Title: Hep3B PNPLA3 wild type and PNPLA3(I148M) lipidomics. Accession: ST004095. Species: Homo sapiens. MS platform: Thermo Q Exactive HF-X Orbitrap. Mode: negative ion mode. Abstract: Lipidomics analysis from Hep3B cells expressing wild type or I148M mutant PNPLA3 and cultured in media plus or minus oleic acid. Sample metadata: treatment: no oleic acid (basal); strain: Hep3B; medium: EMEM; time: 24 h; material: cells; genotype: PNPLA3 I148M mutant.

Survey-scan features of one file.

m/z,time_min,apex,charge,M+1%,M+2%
815.6048,13.32,2.4e5,-,-,-
967.5694,13.32,1.1e5,1,36,-
650.5165,13.32,9.1e4,-,-,-
869.5627,13.32,4.3e4,-,-,-
850.5595,13.32,4.3e4,-,-,-
207.6530,13.32,4.2e4,-,-,-
915.5980,13.34,3.4e5,1,50,18
840.5746,13.34,1.9e5,-,-,-
820.5646,13.34,4.3e4,-,-,-
944.5720,13.35,6.7e4,-,-,-
737.5822,13.35,6.5e4,-,-,-
901.5865,13.35,6.4e4,-,-,-
243.1235,13.35,4.2e4,-,-,-
1675.1724,13.35,4.2e4,1,161,-
1592.1711,13.35,4.0e4,-,-,-
338.1974,13.35,3.8e4,-,-,-
966.5657,13.37,1.8e5,-,-,-
843.5938,13.37,1.0e5,-,-,-
1025.5556,13.37,9.5e4,1,62,-
1019.5396,13.37,7.9e4,-,-,-
622.5413,13.37,5.6e4,-,-,-
690.5305,13.37,4.5e4,-,-,-
649.5140,13.38,2.1e5,-,-,-
1034.5533,13.38,7.7e4,-,-,-
220.8770,13.38,5.8e4,-,-,-
629.4437,13.38,3.9e4,-,-,-
760.5143,13.40,1.2e5,-,-,-
795.6341,13.40,9.7e4,-,-,-
825.6339,13.40,7.4e4,-,-,-
800.5587,13.40,7.3e4,-,-,-
859.5838,13.40,7.1e4,-,-,-
903.5979,13.40,6.2e4,-,-,-
822.5271,13.40,6.0e4,1,78,-
1269.7507,13.40,5.6e4,1,74,-
842.5907,13.41,1.4e5,-,-,-
842.5338,13.41,1.1e5,-,-,-
877.5820,13.41,1.1e5,-,-,-
811.5794,13.41,1.0e5,-,-,-
666.5097,13.41,9.3e4,1,44,-
1345.7957,13.41,9.1e4,1,69,-
